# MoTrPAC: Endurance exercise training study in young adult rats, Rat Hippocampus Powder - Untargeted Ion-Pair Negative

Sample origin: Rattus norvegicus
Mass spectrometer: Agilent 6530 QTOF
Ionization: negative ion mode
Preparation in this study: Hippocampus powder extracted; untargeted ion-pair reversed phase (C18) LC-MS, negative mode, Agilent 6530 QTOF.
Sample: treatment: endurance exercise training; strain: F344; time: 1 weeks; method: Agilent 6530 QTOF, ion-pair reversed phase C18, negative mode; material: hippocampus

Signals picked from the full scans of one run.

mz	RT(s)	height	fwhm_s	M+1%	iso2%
534.282	917	3.6e3	7	-	-
613.288	917	2.8e3	5	34	-
461.291	917	2.6e3	12	-	-
1019.649	917	2.5e3	7	48	-
720.404	917	2.0e3	7	56	-
1041.635	917	1.9e3	7	-	-
1026.317	917	1.8e3	10	-	-
652.383	917	1.6e3	9	-	-
1143.581	917	1.3e3	13	66	-
1059.607	917	1.2e3	11	-	-
653.385	917	1.1e3	6	-	-
143.991	918	4.1e3	8	-	-
728.279	918	3.9e3	10	29	-
1075.693	918	3.8e3	6	72	27
630.377	918	3.3e3	7	40	-
950.386	918	3.0e3	7	55	24
1023.644	918	2.7e3	5	58	23
312.176	918	2.3e3	10	-	-
622.234	918	2.2e3	8	42	-
664.383	918	1.9e3	9	-	-
1117.567	918	1.7e3	5	-	-
1153.166	918	1.5e3	14	-	-
888.304	918	1.2e3	9	-	-
1108.621	918	1.2e3	9	-	-
721.327	919	5.1e3	8	38	-
227.202	919	4.3e3	6	-	-
724.303	919	4.3e3	9	34	-
1134.655	919	4.0e3	9	54	29
1032.587	919	3.4e3	6	49	-
540.332	919	3.1e3	7	-	-
806.305	919	2.6e3	10	36	-
528.474	919	2.4e3	16	-	-
605.477	919	2.2e3	3	-	-
481.319	919	2.1e3	4	-	-
970.135	919	1.9e3	7	-	-
820.515	919	1.8e3	8	50	-
634.357	919	1.7e3	17	-	-
472.233	919	1.5e3	10	-	-
394.182	919	1.3e3	4	-	-
309.204	919	1.3e3	8	-	-
792.485	919	1.3e3	8	-	-
441.204	919	1.3e3	5	-	-
1131.679	920	2.7e3	6	77	-
809.279	920	2.7e3	8	31	-
530.307	920	2.0e3	9	50	47
351.220	920	1.8e3	6	-	-
624.318	920	1.4e3	5	-	-
141.017	920	1.4e3	10	-	-
769.424	920	1.3e3	6	-	-
718.354	921	4.3e3	8	37	-
1045.667	921	3.8e3	7	55	28
484.364	921	3.2e3	7	40	-
569.340	921	2.5e3	9	-	-
803.329	921	2.2e3	8	50	-
806.501	921	1.9e3	9	69	-
982.672	921	1.3e3	7	82	-
742.271	922	2.0e3	7	-	-
421.236	922	2.0e3	7	-	-
1152.629	922	2.0e3	7	69	-
1067.648	922	1.7e3	13	84	-
321.210	922	1.6e3	5	-	-
485.281	922	1.6e3	5	-	-
608.357	922	1.5e3	7	-	-
891.279	922	1.5e3	11	-	-
710.423	922	1.3e3	7	-	-
487.340	922	1.3e3	9	-	-
381.246	922	1.1e3	8	-	-
973.625	923	4.4e3	13	57	28
1058.604	923	2.8e3	6	-	-
699.384	923	2.0e3	8	-	-
506.290	923	2.0e3	7	-	-
827.248	923	1.3e3	7	-	-
912.225	923	1.1e3	11	-	-
572.317	924	4.4e3	9	31	-
389.309	924	3.4e3	27	-	-
1052.334	924	2.1e3	8	66	-
713.401	924	1.6e3	7	51	-
903.181	924	1.3e3	11	-	-
645.273	924	1.2e3	7	-	-
648.250	925	3.4e3	7	40	-
733.227	925	2.7e3	6	-	-
556.308	925	2.2e3	6	-	-
435.252	925	1.9e3	9	-	-
613.287	925	1.9e3	7	-	-
818.204	925	1.8e3	7	-	-
498.248	925	1.6e3	8	-	-
1084.621	925	1.3e3	7	90	-
1189.662	926	3.7e3	7	55	25
999.641	926	3.1e3	5	73	-
506.325	926	2.7e3	5	-	-
750.318	926	2.1e3	13	38	-
1101.708	926	2.1e3	4	44	-
730.390	926	2.0e3	5	-	-
683.386	926	1.8e3	8	-	-
748.347	926	1.3e3	9	-	-
495.304	926	1.3e3	12	-	-
1071.679	926	1.2e3	8	94	-
835.296	926	1.1e3	11	-	-
744.368	926	1.1e3	9	-	-
1093.201	927	4.8e3	10	37	17
633.353	927	2.9e3	8	-	-
729.385	927	2.5e3	7	-	-
395.248	927	2.2e3	5	-	-
774.565	927	1.6e3	6	-	-
570.335	927	1.6e3	14	-	-
965.530	927	1.2e3	35	-	-
511.304	928	3.9e3	5	-	-
1178.179	928	3.9e3	11	54	-
491.239	928	3.0e3	6	-	-
821.433	928	2.2e3	7	71	-
933.555	928	1.4e3	4	-	-
930.583	928	1.2e3	5	-	-
715.364	928	1.2e3	7	-	-
822.570	929	5.1e3	5	46	-
677.454	929	4.5e3	4	56	-
494.214	929	3.3e3	7	40	-
655.472	929	3.1e3	5	45	-
497.188	929	2.5e3	6	45	-
509.146	929	1.4e3	4	-	-
603.441	929	1.3e3	4	-	-
253.218	930	3.6e3	8	-	-
681.323	930	2.9e3	5	-	-
984.149	930	2.5e3	4	-	-
678.398	930	1.8e3	16	-	-
338.195	930	1.8e3	8	-	-
335.221	930	1.8e3	9	-	-
840.275	930	1.6e3	9	-	-
439.278	930	1.5e3	6	-	-
963.520	930	1.3e3	48	-	-
858.480	930	1.2e3	14	-	-
568.352	930	1.2e3	8	-	-
769.276	931	4.8e3	6	26	-
854.254	931	3.4e3	6	28	-
939.231	931	3.2e3	6	29	-
725.325	931	3.1e3	7	-	-
681.371	931	2.9e3	8	-	-
1024.209	931	2.8e3	5	-	-
1194.164	931	1.5e3	6	-	-
328.199	931	1.2e3	18	-	-
402.299	931	1.2e3	27	-	-
654.367	931	1.1e3	8	-	-
576.375	931	1.1e3	45	-	-
521.261	932	4.5e3	7	-	-
776.194	932	3.2e3	5	-	-
608.324	932	2.6e3	6	-	-
1109.187	932	1.8e3	7	-	-
707.391	932	1.7e3	13	-	-
715.279	932	1.4e3	5	-	-
483.301	932	1.4e3	7	-	-
518.287	932	1.3e3	7	-	-
578.347	932	1.2e3	11	-	-
930.510	932	1.2e3	16	-	-
447.254	932	1.1e3	4	-	-
606.239	933	3.0e3	7	34	-
691.216	933	2.3e3	8	-	-
861.173	933	1.9e3	6	-	-
579.441	933	1.8e3	6	-	-
762.504	933	1.7e3	5	-	-
537.317	933	1.6e3	9	-	-
946.149	933	1.5e3	6	-	-
906.579	933	1.5e3	5	-	-
1116.103	933	1.3e3	7	-	-
925.539	933	1.2e3	9	77	-
549.243	934	3.9e3	8	-	-
881.414	934	2.0e3	5	58	-
634.220	934	1.9e3	6	-	-
883.538	934	1.9e3	7	-	-
736.404	934	1.5e3	10	54	-
495.301	934	1.5e3	57	-	-
726.388	934	1.3e3	6	-	-
630.304	934	1.3e3	8	-	-
719.196	934	1.1e3	7	-	-
796.435	935	4.7e3	5	48	-
555.192	935	4.3e3	7	-	-
799.411	935	4.0e3	5	43	-
631.256	935	4.0e3	6	-	-
558.261	935	3.8e3	6	34	-
558.166	935	3.6e3	6	23	-
1040.657	935	2.2e3	5	73	-
637.195	935	2.1e3	7	-	-
793.461	935	2.0e3	4	73	-
1037.678	935	2.0e3	5	85	-
909.560	935	1.9e3	5	58	-
640.169	935	1.9e3	6	-	-
643.144	935	1.7e3	6	-	-
522.266	935	1.6e3	6	-	-
538.348	935	1.4e3	8	-	-
884.388	935	1.3e3	5	-	-
1056.149	935	1.3e3	4	-	-
725.147	935	1.2e3	6	-	-
259.244	935	1.2e3	4	-	-
390.268	936	4.4e3	7	28	-
609.278	936	4.1e3	7	30	-
716.235	936	3.0e3	6	-	-
557.392	936	1.9e3	6	36	-
801.217	936	1.8e3	8	-	-
971.170	936	1.7e3	4	-	-
971.864	936	1.6e3	8	95	42
886.192	936	1.4e3	7	-	-
735.545	936	1.1e3	6	-	-
